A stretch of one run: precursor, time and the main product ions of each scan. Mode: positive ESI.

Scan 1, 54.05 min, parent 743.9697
m/z 540.8610 / 100, 622.8470 / 100, 513.8740 / 53, 498.7951 / 40, 286.1730 / 33, 429.8590 / 29, 456.9041 / 25, 414.9001 / 24, 184.1420 / 23, 580.7300 / 22, 471.4470 / 22, 470.8170 / 20, 623.4120 / 19, 456.4531 / 18, 471.9460 / 17, 428.8780 / 16, 528.0430 / 16, 386.7040 / 13, 566.7100 / 13, 486.8400 / 12, 498.1200 / 12, 541.3331 / 12, 402.6971 / 12, 183.8350 / 12, 704.1041 / 12, 511.7500 / 11, 539.6340 / 10, 358.9201 / 9, 593.8730 / 9, 387.1330 / 9, 567.7900 / 9, 516.8150 / 9, 361.1260 / 9, 485.8810 / 8, 414.4211 / 8, 429.4271 / 8

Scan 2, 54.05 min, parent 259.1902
m/z 56.9221 / 100, 128.9500 / 85, 175.0440 / 79, 111.0221 / 75, 122.9910 / 74, 101.0160 / 62, 147.1100 / 52, 119.1490 / 48, 54.9920 / 44, 98.9640 / 43, 189.0500 / 41, 134.9171 / 39, 241.1370 / 38, 230.8420 / 35, 131.0770 / 35, 203.0320 / 31, 93.0160 / 30, 81.1030 / 29, 199.1740 / 29, 95.1050 / 28, 170.9270 / 27, 217.2140 / 27, 157.0560 / 26, 106.9480 / 25, 176.8820 / 24, 220.8041 / 23, 81.8831 / 22, 195.1900 / 22, 89.0181 / 22, 161.1100 / 21, 216.8970 / 21, 58.8950 / 20, 172.9111 / 19, 159.0110 / 19, 70.9300 / 19, 214.2130 / 19

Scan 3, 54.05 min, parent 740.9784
m/z 184.1161 / 100, 536.0750 / 78, 617.9190 / 75, 451.8741 / 40, 508.7361 / 39, 409.8380 / 30, 424.8950 / 29, 575.7070 / 26, 523.1610 / 25, 396.8051 / 25, 523.4650 / 24, 617.5750 / 23, 722.8170 / 23, 555.2680 / 19, 102.0360 / 19, 185.1760 / 17, 635.2030 / 17, 493.8910 / 15, 495.7570 / 13, 662.9390 / 12, 535.6860 / 12, 502.0080 / 11, 452.2631 / 11, 409.4310 / 11, 561.9700 / 11, 430.8851 / 10, 481.4070 / 10, 577.3000 / 10, 134.9290 / 9, 358.9140 / 9, 519.1830 / 9, 509.3270 / 9, 502.8100 / 9, 425.8251 / 9, 465.7830 / 9, 616.8590 / 8

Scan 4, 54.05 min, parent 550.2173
m/z 384.7890 / 100, 426.7831 / 57, 468.8401 / 35, 510.9470 / 15, 357.0630 / 14, 223.1140 / 7, 239.1640 / 6, 241.0421 / 5, 221.9830 / 5, 226.0550 / 4, 240.1690 / 4, 220.9881 / 4, 227.0360 / 3, 225.0650 / 3, 372.1580 / 3, 383.8460 / 3, 370.0070 / 3, 302.0860 / 2, 301.1431 / 2, 371.2460 / 2, 224.2370 / 2, 300.1050 / 2, 298.8801 / 2, 356.0100 / 2, 398.9360 / 2, 242.1390 / 1, 227.9910 / 1, 149.0630 / 1, 298.2490 / 1, 297.1890 / 1, 312.8811 / 1, 425.7820 / 1, 383.4190 / 1, 283.0850 / 1, 297.9050 / 1, 426.1040 / 1

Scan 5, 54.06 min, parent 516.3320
m/z 102.0870 / 100, 88.0900 / 35, 119.0571 / 14, 85.0990 / 7, 121.0280 / 6, 89.0950 / 5, 327.0510 / 5, 403.3820 / 3, 135.0850 / 2, 243.0940 / 2, 56.9650 / 2, 499.3210 / 2, 202.0701 / 2, 279.3080 / 2, 355.0660 / 2, 474.0150 / 2, 422.2490 / 2, 319.7300 / 2, 356.6810 / 2, 456.3570 / 1, 406.2450 / 1, 359.1420 / 1, 400.3511 / 1, 325.3081 / 1

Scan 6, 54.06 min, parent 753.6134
m/z 184.0571 / 100, 185.0480 / 20, 186.0060 / 11, 550.7380 / 4, 102.0381 / 4, 125.0100 / 3, 683.2110 / 2, 572.6331 / 2, 570.7690 / 2, 369.9700 / 2, 354.7850 / 2, 695.6421 / 2, 382.8921 / 2, 696.5370 / 2, 87.0620 / 2, 238.7710 / 2, 528.1800 / 1, 425.0290 / 1, 128.9880 / 1, 161.9340 / 1, 510.3180 / 1, 681.0161 / 1, 552.4171 / 1, 168.8650 / 1, 551.6291 / 1, 523.9191 / 1, 524.7400 / 1, 544.5070 / 1

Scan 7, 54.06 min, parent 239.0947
m/z 222.1900 / 100, 221.8650 / 89, 73.0470 / 74, 56.9660 / 73, 91.0311 / 40, 103.0530 / 28, 89.0101 / 28, 54.9550 / 25, 95.0930 / 23, 158.0030 / 23, 74.0531 / 21, 197.9531 / 19, 102.1021 / 19, 142.1660 / 19, 92.0880 / 19, 124.0320 / 17, 57.9690 / 17, 87.0670 / 17, 212.0080 / 17, 71.0780 / 17, 107.1390 / 16, 140.0600 / 16, 164.1060 / 16, 83.9210 / 16, 184.0800 / 16, 136.9631 / 16, 104.9511 / 15, 90.0980 / 15, 59.0630 / 15, 141.8210 / 14, 99.0521 / 14, 168.1940 / 13, 55.9131 / 13, 97.0341 / 12, 193.8761 / 12, 136.0700 / 12

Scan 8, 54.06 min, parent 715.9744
m/z 511.9880 / 100, 469.7220 / 96, 522.8790 / 87, 427.7740 / 65, 515.8250 / 50, 426.8120 / 45, 484.8720 / 44, 385.7790 / 43, 592.9980 / 43, 384.7970 / 43, 441.6660 / 42, 606.8980 / 41, 543.7781 / 40, 494.8430 / 32, 355.8080 / 31, 579.7460 / 31, 564.9161 / 31, 565.9100 / 25, 511.1680 / 24, 357.8381 / 23, 510.7860 / 22, 497.9160 / 21, 401.8390 / 19, 356.6730 / 19, 509.9460 / 17, 495.8401 / 17, 442.9390 / 17, 525.2941 / 17, 550.8970 / 16, 383.8080 / 15, 397.7520 / 15, 537.6871 / 14, 425.7491 / 14, 478.7971 / 14, 580.0790 / 13, 88.0751 / 12

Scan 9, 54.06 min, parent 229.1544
m/z 100.0301 / 100, 101.0310 / 83, 184.0760 / 33, 69.0280 / 29, 212.0021 / 28, 55.0200 / 23, 159.2091 / 20, 157.8070 / 18, 188.1430 / 18, 194.0990 / 17, 122.9551 / 15, 152.1020 / 13, 89.0730 / 13, 186.0681 / 13, 57.0070 / 13, 135.0280 / 12, 156.9920 / 12, 202.0620 / 12, 111.0461 / 11, 70.0680 / 11, 109.0921 / 10, 70.9470 / 10, 140.9521 / 10, 84.1040 / 10, 213.1410 / 9, 143.1050 / 9, 58.0310 / 9, 145.9291 / 9, 147.9241 / 9, 153.0310 / 9, 106.0941 / 8, 109.9490 / 8, 187.1960 / 8, 61.9600 / 8, 86.0890 / 7, 195.2341 / 7

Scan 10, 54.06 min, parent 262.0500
m/z 177.9340 / 100, 99.1320 / 45, 158.9041 / 37, 56.9330 / 20, 217.8901 / 20, 220.1151 / 18, 150.0731 / 17, 233.9781 / 16, 159.9890 / 15, 172.9460 / 11, 244.1611 / 10, 247.3041 / 9, 148.8840 / 9, 120.9590 / 7, 123.8331 / 7, 54.9761 / 7, 110.0210 / 6, 203.0321 / 6, 123.0351 / 6, 68.9770 / 6, 202.0531 / 6, 173.9180 / 5, 214.0161 / 5, 184.0770 / 5, 154.0100 / 5, 83.9380 / 4, 163.1450 / 4, 233.0250 / 4, 190.0781 / 4, 88.1131 / 4, 153.1050 / 4, 67.0540 / 4, 178.9210 / 3, 171.9550 / 3, 117.9880 / 3, 187.1861 / 3

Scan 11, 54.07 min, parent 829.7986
m/z 570.6000 / 100, 523.4860 / 69, 184.0331 / 38, 523.9670 / 8, 95.0990 / 6, 619.8071 / 5, 274.8540 / 5, 184.9730 / 5, 80.9870 / 4, 657.4761 / 4, 569.5270 / 3, 646.7420 / 3, 104.9270 / 3, 646.2960 / 3, 110.9540 / 3, 123.9571 / 3, 538.8640 / 3, 771.1670 / 3, 487.5250 / 3, 719.6251 / 2, 135.0391 / 2, 667.0400 / 2, 600.5350 / 2, 511.2410 / 2, 122.8680 / 2, 282.0530 / 2, 630.1080 / 2, 200.1520 / 2, 689.7350 / 2, 125.0720 / 2, 71.0610 / 2, 371.3490 / 2, 555.4610 / 2, 570.2440 / 2, 550.0010 / 2, 211.1960 / 2

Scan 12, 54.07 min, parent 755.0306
m/z 184.0361 / 100, 299.0641 / 85, 358.9211 / 50, 553.0230 / 42, 415.0000 / 40, 355.0270 / 37, 148.9871 / 28, 384.7071 / 24, 167.0000 / 24, 468.8870 / 22, 429.1230 / 22, 426.6830 / 20, 525.9090 / 20, 510.8240 / 20, 503.1310 / 17, 239.0620 / 15, 221.0430 / 13, 281.1730 / 13, 73.0740 / 12, 442.7350 / 12, 341.1270 / 11, 224.8100 / 10, 483.9861 / 9, 400.7321 / 8, 584.8381 / 7, 537.7780 / 7, 495.7621 / 6, 355.9140 / 6, 280.8510 / 5, 526.8730 / 5, 399.9660 / 5, 344.7560 / 5, 285.1240 / 5, 345.1131 / 5, 511.3381 / 5, 225.1380 / 4

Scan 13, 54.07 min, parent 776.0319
m/z 510.8850 / 100, 514.9230 / 63, 468.8990 / 63, 426.8391 / 58, 542.9271 / 56, 716.0070 / 51, 384.7450 / 50, 578.9241 / 48, 606.0380 / 44, 483.8021 / 32, 526.8740 / 29, 591.9200 / 23, 552.8960 / 21, 495.9211 / 19, 399.7371 / 17, 442.0370 / 15, 515.8250 / 15, 356.9380 / 15, 472.7951 / 14, 484.8021 / 13, 425.8951 / 13, 467.7240 / 13, 584.9720 / 13, 565.0150 / 11, 400.8240 / 11, 441.6810 / 11, 442.8830 / 9, 537.9031 / 9, 610.9861 / 8, 564.0410 / 7, 400.3400 / 6, 536.9140 / 6, 511.5791 / 6, 525.8610 / 6, 564.7120 / 6, 541.9091 / 6

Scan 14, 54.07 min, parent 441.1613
m/z 99.0760 / 100, 356.7170 / 45, 352.0800 / 36, 370.8640 / 13, 370.4580 / 9, 354.8010 / 8, 398.8250 / 5, 381.1551 / 5, 57.0201 / 3, 162.9260 / 3, 181.0720 / 3, 111.0320 / 3, 58.9260 / 2, 217.1670 / 2, 227.0771 / 2, 95.0240 / 2, 385.2891 / 2, 126.9831 / 2, 234.0331 / 2, 399.1530 / 2, 120.8721 / 2, 398.4110 / 2, 397.8410 / 2, 350.1110 / 2, 397.1410 / 2, 265.1230 / 2, 89.0090 / 2, 241.0610 / 1, 203.1880 / 1, 134.8770 / 1, 423.3700 / 1, 146.9380 / 1, 370.0340 / 1, 81.0300 / 1, 396.0141 / 1, 353.1420 / 1

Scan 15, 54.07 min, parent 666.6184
m/z 369.3820 / 100, 370.3530 / 43, 369.7730 / 20, 243.2920 / 16, 544.6821 / 15, 142.1411 / 13, 85.0831 / 10, 370.6901 / 10, 167.0861 / 10, 74.0780 / 10, 161.0981 / 9, 499.6761 / 9, 189.1900 / 9, 247.2730 / 8, 576.7190 / 8, 185.0690 / 8, 581.6090 / 8, 221.1350 / 8, 111.1121 / 8, 608.7090 / 7, 483.7900 / 7, 527.3701 / 7, 146.9661 / 7, 150.0860 / 7, 375.0791 / 7, 244.2690 / 7, 313.1410 / 7, 233.0461 / 6, 266.1190 / 6, 133.0640 / 6, 597.4110 / 6, 369.0260 / 6, 145.0301 / 6, 259.0380 / 6, 87.9840 / 5, 526.7700 / 5

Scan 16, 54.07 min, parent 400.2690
m/z 88.0430 / 100, 267.2480 / 14, 71.0090 / 14, 56.9290 / 14, 111.0451 / 8, 147.0330 / 6, 277.3110 / 6, 249.1361 / 6, 100.9530 / 5, 379.0320 / 5, 300.2251 / 5, 74.0090 / 5, 239.2091 / 4, 129.0451 / 4, 276.9961 / 4, 295.0710 / 4, 98.9480 / 4, 359.2080 / 4, 200.0520 / 4, 102.8740 / 3, 54.9421 / 3, 198.9700 / 3, 356.6960 / 3, 383.0261 / 3, 187.1730 / 3, 214.1501 / 3, 109.1250 / 2, 174.9210 / 2, 89.0681 / 2, 68.9061 / 2, 358.0410 / 2, 57.9600 / 2, 84.9620 / 2, 169.0110 / 2, 311.1360 / 2, 165.0851 / 2

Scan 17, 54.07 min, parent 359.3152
m/z 99.0940 / 100, 100.0390 / 38, 270.0970 / 13, 54.9290 / 5, 91.0871 / 4, 57.0041 / 4, 269.2110 / 4, 177.0480 / 3, 71.0120 / 3, 81.0550 / 3, 73.0000 / 3, 226.0800 / 3, 85.0321 / 2, 97.0741 / 2, 108.9820 / 2, 225.0790 / 2, 341.1810 / 2, 68.9351 / 2, 55.9760 / 1, 83.0780 / 1, 206.9941 / 1, 313.2630 / 1, 94.9911 / 1, 289.1581 / 1, 324.9781 / 1, 343.2150 / 1, 149.0051 / 1

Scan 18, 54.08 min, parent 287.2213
m/z 99.0400 / 100, 68.9690 / 20, 271.0951 / 17, 125.1260 / 13, 54.9920 / 11, 116.9061 / 11, 62.9920 / 10, 226.9901 / 10, 81.0720 / 10, 70.9610 / 9, 110.9320 / 7, 154.9800 / 7, 56.9670 / 6, 161.1511 / 6, 123.1360 / 6, 175.2141 / 6, 97.1241 / 5, 269.2140 / 5, 72.9490 / 5, 171.1551 / 4, 142.9930 / 4, 217.0910 / 4, 152.9860 / 4, 244.8340 / 4, 120.9601 / 4, 259.1970 / 3, 95.0081 / 3, 88.9940 / 3, 149.0170 / 3, 163.0600 / 3, 229.2201 / 2, 105.1400 / 2, 107.1111 / 2, 187.0600 / 2, 244.2241 / 2, 85.1000 / 2

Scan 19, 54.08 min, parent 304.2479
m/z 111.0660 / 100, 98.9730 / 44, 69.0110 / 36, 112.9880 / 32, 215.0470 / 22, 73.0500 / 10, 71.0891 / 9, 199.1341 / 8, 81.0720 / 7, 83.0381 / 7, 261.9280 / 7, 223.0250 / 6, 225.0140 / 6, 142.9220 / 5, 117.1520 / 4, 173.9960 / 4, 120.8461 / 4, 94.9581 / 3, 104.9671 / 3, 99.9660 / 3, 134.1390 / 3, 96.0740 / 3, 142.1040 / 3, 229.9820 / 3, 237.0070 / 3, 226.1230 / 3, 202.0600 / 3, 146.9020 / 2, 116.0670 / 2, 222.0330 / 2, 56.9420 / 2, 149.8870 / 2, 140.0431 / 2, 92.1051 / 2, 92.8630 / 2, 79.1121 / 2

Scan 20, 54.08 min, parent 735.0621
m/z 550.9390 / 100, 466.8160 / 70, 523.8951 / 68, 508.7990 / 54, 88.1241 / 44, 582.8860 / 38, 467.1761 / 30, 424.7861 / 30, 382.6941 / 28, 74.0040 / 27, 509.2970 / 24, 619.7271 / 20, 481.9320 / 19, 499.8000 / 13, 551.4460 / 13, 522.9190 / 13, 121.0100 / 12, 511.0191 / 12, 552.9570 / 11, 583.7280 / 10, 428.1310 / 10, 491.1460 / 10, 397.8170 / 10, 103.0520 / 10, 358.7920 / 10, 425.9020 / 10, 716.9760 / 9, 353.1850 / 9, 456.7290 / 9, 607.0600 / 9, 468.7970 / 9, 511.9220 / 9, 407.9140 / 9, 482.7930 / 9, 427.7380 / 8, 482.4740 / 8

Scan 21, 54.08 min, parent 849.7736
m/z 550.5720 / 100, 576.6740 / 73, 184.0411 / 55, 575.6531 / 49, 549.5620 / 41, 578.4770 / 30, 577.6160 / 27, 552.6940 / 25, 135.1501 / 18, 97.0720 / 18, 426.7610 / 16, 573.3141 / 16, 595.6540 / 14, 604.6430 / 13, 669.5420 / 12, 795.9681 / 11, 636.6710 / 11, 104.0740 / 11, 578.9950 / 9, 240.2060 / 9, 309.1590 / 9, 200.1530 / 8, 137.1001 / 8, 86.1110 / 8, 123.1250 / 8, 703.0311 / 8, 677.7460 / 8, 586.8120 / 7, 285.0560 / 7, 717.6560 / 7, 589.5450 / 7, 369.7100 / 7, 181.0570 / 7, 609.1470 / 7, 551.6670 / 7, 152.9490 / 6

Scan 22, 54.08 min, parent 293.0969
m/z 101.0520 / 100, 123.0040 / 34, 148.9720 / 19, 58.9350 / 17, 57.0160 / 11, 163.1420 / 5, 95.0291 / 4, 132.9561 / 4, 80.9370 / 4, 54.9660 / 4, 195.2030 / 4, 223.2020 / 3, 107.0620 / 3, 207.0931 / 3, 172.9920 / 3, 275.0220 / 3, 42.9020 / 3, 196.8361 / 2, 125.0770 / 2, 198.9950 / 2, 251.0811 / 2, 109.0740 / 2, 250.0630 / 2, 219.1260 / 2, 79.1041 / 2, 158.9861 / 2, 82.9470 / 2, 99.1150 / 2, 214.9460 / 2, 171.0970 / 2, 235.1750 / 2, 178.9680 / 2, 237.1470 / 2, 265.2851 / 2, 120.9530 / 2, 147.0370 / 2

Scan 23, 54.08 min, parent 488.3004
m/z 74.0240 / 100, 102.1030 / 37, 327.3491 / 32, 347.3721 / 18, 88.0930 / 16, 135.0720 / 15, 119.1430 / 13, 126.9770 / 12, 453.1890 / 11, 348.9300 / 10, 89.0181 / 9, 182.9460 / 8, 201.9041 / 8, 69.0630 / 7, 217.1001 / 7, 346.8670 / 6, 71.9920 / 6, 386.0911 / 6, 56.9600 / 6, 389.1190 / 6, 351.9170 / 5, 201.2020 / 5, 307.7410 / 5, 384.1860 / 5, 453.4951 / 5, 212.2690 / 5, 107.1320 / 5, 341.8030 / 5, 312.1370 / 5, 173.2030 / 5, 280.9960 / 5, 318.0250 / 5, 324.2660 / 4, 161.1980 / 4, 199.1531 / 4, 283.1731 / 4

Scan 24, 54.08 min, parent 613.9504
m/z 465.8190 / 100, 423.8770 / 88, 382.0270 / 53, 397.0440 / 49, 550.1100 / 45, 353.8840 / 40, 480.9231 / 26, 438.8980 / 25, 522.9160 / 23, 507.7330 / 20, 508.0360 / 19, 380.9311 / 15, 437.9521 / 12, 395.6780 / 12, 357.0280 / 11, 397.7941 / 11, 353.0970 / 9, 380.4420 / 9, 439.8911 / 9, 369.8490 / 8, 368.8590 / 8, 396.0560 / 7, 549.7600 / 7, 423.3161 / 7, 398.2131 / 7, 422.7950 / 6, 508.4780 / 6, 413.7501 / 6, 464.9200 / 6, 355.6630 / 5, 550.7911 / 5, 466.4320 / 5, 223.0451 / 5, 369.1841 / 5, 360.8481 / 5, 354.3910 / 4

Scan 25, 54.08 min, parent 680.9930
m/z 556.9951 / 100, 472.9550 / 88, 430.8151 / 50, 514.8541 / 46, 487.8740 / 32, 530.1410 / 26, 428.8920 / 24, 403.7171 / 22, 429.8330 / 21, 529.7030 / 20, 224.8460 / 19, 388.7060 / 19, 561.7200 / 19, 589.0440 / 19, 360.6890 / 18, 404.6850 / 18, 239.1291 / 17, 387.7700 / 15, 402.8170 / 14, 416.6561 / 14, 469.5001 / 14, 513.6900 / 12, 464.4880 / 11, 298.9791 / 11, 471.6590 / 11, 389.0420 / 10, 487.4900 / 8, 91.0200 / 8, 549.0700 / 8, 386.0690 / 7, 390.1830 / 6, 388.3290 / 6, 281.2580 / 6, 299.3700 / 6, 387.2270 / 6, 528.6360 / 6

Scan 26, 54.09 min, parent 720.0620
m/z 88.0790 / 100, 525.7711 / 54, 567.9520 / 24, 428.7770 / 20, 702.8960 / 19, 582.8010 / 17, 497.6560 / 16, 539.7360 / 15, 529.8851 / 15, 523.6951 / 15, 500.9301 / 14, 373.8020 / 13, 387.6561 / 13, 553.7720 / 13, 473.0001 / 12, 487.8210 / 12, 467.7730 / 12, 445.6821 / 11, 687.9480 / 10, 554.7230 / 10, 431.3450 / 10, 430.9480 / 10, 509.8401 / 10, 498.2190 / 10, 501.8551 / 10, 513.8000 / 9, 486.8270 / 9, 386.7420 / 9, 483.8020 / 8, 402.7021 / 8, 526.9850 / 8, 660.1710 / 8, 524.6190 / 7, 541.8780 / 7, 410.9200 / 7, 481.9800 / 7

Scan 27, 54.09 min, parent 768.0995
m/z 184.0390 / 100, 552.8770 / 66, 627.5190 / 46, 473.2740 / 31, 74.0250 / 21, 663.5690 / 21, 384.7711 / 21, 513.7581 / 19, 88.0831 / 18, 525.7970 / 18, 426.9761 / 18, 553.4930 / 15, 732.6830 / 15, 585.1671 / 15, 625.0060 / 15, 297.9960 / 14, 434.8570 / 13, 484.9980 / 12, 202.2471 / 12, 577.7491 / 12, 443.3240 / 12, 553.9630 / 12, 482.9770 / 11, 714.3051 / 11, 468.6980 / 11, 584.7650 / 10, 449.8790 / 10, 307.3830 / 9, 692.8690 / 9, 442.1250 / 9, 103.0620 / 9, 628.2250 / 9, 514.5751 / 9, 557.7610 / 9, 105.0971 / 9, 211.1060 / 8

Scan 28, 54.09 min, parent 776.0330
m/z 513.0390 / 100, 717.9041 / 54, 470.8300 / 46, 580.9280 / 45, 428.6670 / 44, 516.6851 / 32, 386.7150 / 29, 607.9490 / 23, 358.8800 / 19, 593.9100 / 19, 545.0020 / 18, 469.8021 / 16, 515.8270 / 16, 427.7200 / 16, 402.7331 / 14, 443.8121 / 14, 497.9481 / 13, 565.9420 / 13, 528.7791 / 13, 485.7490 / 12, 517.1150 / 12, 544.6920 / 11, 444.8111 / 10, 471.3930 / 10, 429.1160 / 9, 384.7930 / 9, 555.0380 / 8, 510.8780 / 8, 529.2010 / 8, 387.1880 / 8, 517.9920 / 8, 486.2940 / 7, 582.0541 / 7, 496.6690 / 7, 470.4420 / 7, 474.6590 / 7

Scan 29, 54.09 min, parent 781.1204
m/z 88.0250 / 100, 552.0360 / 51, 583.9091 / 36, 184.0800 / 29, 524.8820 / 28, 722.5391 / 14, 467.8321 / 12, 509.9521 / 10, 576.5040 / 10, 715.3700 / 8, 425.6931 / 8, 146.8890 / 8, 445.8320 / 8, 497.7720 / 8, 508.6570 / 7, 587.8970 / 7, 652.0600 / 7, 514.8020 / 6, 387.1320 / 6, 556.6351 / 6, 656.8411 / 5, 610.8150 / 5, 555.4800 / 5, 395.8210 / 5, 359.0261 / 5, 586.6450 / 5, 442.8000 / 5, 591.9100 / 5, 485.5460 / 5, 440.7530 / 4, 222.2740 / 4, 521.0350 / 4, 149.1270 / 4, 582.4930 / 4, 475.8120 / 4, 604.8280 / 4

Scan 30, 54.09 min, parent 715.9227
m/z 510.8351 / 100, 426.8380 / 91, 384.8280 / 77, 468.7661 / 72, 578.9520 / 57, 542.9600 / 54, 606.0350 / 51, 514.9061 / 41, 441.8200 / 36, 563.9750 / 29, 399.7850 / 29, 521.7480 / 25, 483.9370 / 24, 398.8310 / 18, 483.5250 / 16, 536.9200 / 15, 356.9920 / 14, 592.1370 / 13, 425.7990 / 12, 515.8230 / 12, 382.7981 / 11, 472.8000 / 11, 564.7940 / 11, 495.8300 / 11, 565.1071 / 11, 493.8580 / 11, 484.8230 / 10, 549.8170 / 9, 509.9810 / 9, 482.8750 / 9, 467.7330 / 9, 591.8060 / 8, 400.9710 / 8, 551.7311 / 7, 527.1390 / 7, 537.8010 / 6

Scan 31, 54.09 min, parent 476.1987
m/z 142.0461 / 100, 223.1170 / 65, 301.9991 / 64, 371.9991 / 62, 222.0900 / 46, 225.9771 / 45, 300.1180 / 45, 239.0250 / 41, 240.0000 / 39, 149.0290 / 39, 302.3540 / 38, 240.9080 / 38, 358.0900 / 34, 296.8790 / 32, 241.9200 / 32, 167.0830 / 31, 228.1341 / 30, 221.0421 / 29, 296.1450 / 28, 224.8591 / 28, 297.9090 / 28, 227.1120 / 27, 224.1180 / 25, 301.2631 / 23, 89.0540 / 21, 298.2210 / 20, 370.2090 / 20, 300.6960 / 19, 150.9771 / 17, 283.8611 / 14, 295.0370 / 13, 316.1480 / 13, 356.1091 / 13, 95.0620 / 12, 370.8741 / 11, 313.9850 / 11

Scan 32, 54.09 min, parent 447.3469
m/z 149.0060 / 100, 361.9731 / 40, 166.9560 / 34, 149.9991 / 30, 70.9851 / 25, 359.9390 / 21, 99.0201 / 19, 86.0750 / 15, 90.9440 / 13, 361.2180 / 11, 56.9891 / 11, 142.0770 / 10, 72.9650 / 9, 225.9640 / 8, 430.1600 / 7, 223.8880 / 7, 101.0080 / 7, 133.1131 / 6, 227.0201 / 5, 130.8790 / 5, 73.9950 / 5, 253.1521 / 5, 100.1300 / 5, 217.0711 / 5, 362.3650 / 4, 169.1220 / 4, 431.1530 / 4, 193.2070 / 4, 342.1800 / 4, 370.9130 / 4, 368.2501 / 4, 359.1660 / 4, 87.9860 / 3, 344.9770 / 3, 224.9280 / 3, 152.0680 / 3

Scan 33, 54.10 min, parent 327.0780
m/z 239.0670 / 100, 221.1040 / 70, 98.9160 / 34, 224.9890 / 34, 234.0511 / 15, 154.1640 / 12, 203.0471 / 10, 57.0010 / 10, 126.8381 / 9, 293.2430 / 6, 153.1510 / 6, 102.1050 / 6, 80.9190 / 6, 232.8030 / 5, 90.9250 / 5, 71.0310 / 5, 57.9741 / 5, 137.1511 / 5, 252.2021 / 5, 243.9730 / 5, 275.7601 / 4, 240.9751 / 4, 295.9120 / 4, 282.1980 / 4, 224.2340 / 4, 171.9800 / 4, 310.9470 / 4, 234.7820 / 3, 229.9980 / 3, 145.1460 / 3, 175.1801 / 3, 112.9110 / 3, 44.9591 / 3, 283.9910 / 3, 124.9680 / 3, 311.3190 / 3

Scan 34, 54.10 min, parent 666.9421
m/z 369.3850 / 100, 515.8530 / 34, 624.7640 / 28, 542.8651 / 20, 500.6730 / 19, 458.7881 / 14, 501.0150 / 13, 416.8330 / 13, 582.6660 / 11, 514.9811 / 10, 516.2120 / 10, 81.1010 / 10, 541.7840 / 7, 403.1561 / 7, 102.1021 / 7, 543.1930 / 6, 567.1290 / 6, 273.2381 / 6, 537.2560 / 6, 123.0391 / 6, 499.0040 / 6, 540.9570 / 5, 225.1491 / 5, 431.8140 / 5, 404.6680 / 5, 459.1210 / 5, 589.8690 / 5, 482.2110 / 5, 425.8690 / 5, 503.0380 / 5, 428.8730 / 5, 623.1090 / 5, 162.9800 / 4, 93.0971 / 4, 371.8110 / 4, 69.0790 / 4

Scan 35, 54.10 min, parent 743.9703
m/z 541.8810 / 100, 623.7451 / 71, 499.8250 / 54, 430.8040 / 50, 183.9680 / 50, 402.6940 / 42, 514.8121 / 39, 499.0491 / 34, 500.3651 / 25, 88.1250 / 25, 650.4690 / 22, 458.1090 / 21, 430.4120 / 20, 444.8660 / 20, 624.1190 / 20, 428.9210 / 19, 413.7601 / 19, 522.7880 / 18, 457.6581 / 17, 687.7150 / 17, 502.1900 / 16, 355.2241 / 15, 563.9380 / 15, 573.7581 / 13, 711.7610 / 13, 513.9060 / 12, 439.8350 / 12, 486.7960 / 12, 424.4380 / 12, 86.0080 / 11, 374.1130 / 11, 623.0680 / 11, 426.9960 / 10, 687.0580 / 10, 474.1140 / 10, 579.9661 / 10

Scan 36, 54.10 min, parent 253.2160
m/z 98.9601 / 100, 197.1151 / 66, 140.9330 / 61, 56.9480 / 39, 228.8711 / 36, 108.9880 / 34, 179.0260 / 33, 71.0170 / 22, 80.9680 / 21, 207.0880 / 18, 137.1470 / 18, 97.0751 / 16, 225.0500 / 16, 157.0400 / 15, 67.0490 / 15, 89.0460 / 14, 121.1190 / 13, 123.0460 / 13, 118.9860 / 11, 69.0340 / 11, 83.0510 / 11, 147.1690 / 11, 159.1000 / 10, 209.0300 / 9, 54.9250 / 9, 175.0020 / 9, 217.1930 / 9, 107.1230 / 9, 93.0070 / 9, 233.1491 / 8, 168.9541 / 8, 125.1230 / 7, 165.0590 / 7, 236.1820 / 7, 193.1850 / 7, 151.1151 / 7

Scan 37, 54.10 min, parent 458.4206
m/z 88.0631 / 100, 102.0511 / 55, 74.0270 / 43, 126.9540 / 39, 358.8590 / 33, 160.9531 / 22, 203.0730 / 18, 181.1300 / 13, 308.2341 / 13, 194.0720 / 12, 357.2100 / 11, 123.1300 / 11, 357.9120 / 11, 372.0450 / 11, 249.0511 / 11, 315.0330 / 10, 89.0120 / 9, 192.9940 / 9, 371.1010 / 9, 98.9260 / 8, 167.1010 / 8, 316.8961 / 8, 157.0261 / 7, 211.2600 / 7, 123.8370 / 6, 107.0411 / 6, 441.1900 / 6, 422.4850 / 5, 196.2440 / 5, 146.8110 / 5, 109.0690 / 5, 311.2931 / 5, 198.9270 / 5, 253.1390 / 5, 226.8800 / 5, 139.0010 / 5

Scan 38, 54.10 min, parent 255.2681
m/z 56.9291 / 100, 114.0810 / 75, 69.0430 / 63, 142.0790 / 60, 83.0800 / 59, 95.0911 / 50, 98.9720 / 48, 71.1050 / 44, 97.0680 / 38, 101.0181 / 37, 111.1490 / 36, 93.1260 / 36, 211.2290 / 36, 171.0590 / 35, 213.1420 / 34, 85.0720 / 32, 81.0591 / 32, 199.2020 / 30, 195.1340 / 28, 54.9500 / 27, 121.1370 / 25, 134.9710 / 24, 173.1340 / 22, 107.0370 / 22, 137.0931 / 21, 230.9580 / 20, 185.0080 / 20, 236.8751 / 20, 150.9080 / 19, 180.9590 / 17, 142.8930 / 16, 139.1660 / 14, 123.8841 / 13, 149.1590 / 13, 105.1330 / 12, 227.0421 / 12

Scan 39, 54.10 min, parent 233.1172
m/z 56.9890 / 100, 176.9801 / 65, 58.9530 / 42, 215.0441 / 38, 158.9550 / 38, 148.9880 / 36, 95.0020 / 33, 121.0270 / 31, 191.0630 / 30, 105.1090 / 29, 135.1500 / 26, 173.1201 / 24, 177.9821 / 21, 204.9630 / 19, 69.0540 / 18, 125.0621 / 16, 109.0670 / 15, 70.9310 / 15, 81.0260 / 14, 171.1821 / 14, 217.0860 / 14, 107.1380 / 14, 162.9100 / 13, 131.0870 / 12, 83.0941 / 12, 186.9270 / 12, 92.9771 / 12, 133.0950 / 11, 167.9760 / 10, 157.0110 / 10, 123.0110 / 10, 199.9820 / 9, 149.9590 / 9, 147.1201 / 9, 100.0910 / 8, 122.0161 / 8

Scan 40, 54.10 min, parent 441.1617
m/z 102.1050 / 100, 88.0711 / 79, 99.0990 / 78, 357.7310 / 26, 58.9211 / 18, 399.8581 / 17, 100.0600 / 15, 372.1370 / 10, 60.0061 / 7, 56.9421 / 6, 353.3480 / 4, 413.4351 / 3, 353.0170 / 3, 425.3750 / 3, 413.7940 / 3, 414.9110 / 3, 357.1890 / 3, 228.2241 / 3, 277.9360 / 3, 389.2770 / 3, 230.7550 / 2, 355.0620 / 2, 182.0851 / 2, 358.2061 / 2, 278.3060 / 2, 109.9220 / 2, 224.8760 / 2, 351.7340 / 2, 114.0460 / 2, 399.4570 / 2, 135.9450 / 2, 330.1601 / 2, 400.2410 / 2, 253.8390 / 2, 122.1400 / 2, 72.0560 / 2

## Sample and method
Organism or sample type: Homo sapiens
Instrument: Orbitrap Eclipse
Run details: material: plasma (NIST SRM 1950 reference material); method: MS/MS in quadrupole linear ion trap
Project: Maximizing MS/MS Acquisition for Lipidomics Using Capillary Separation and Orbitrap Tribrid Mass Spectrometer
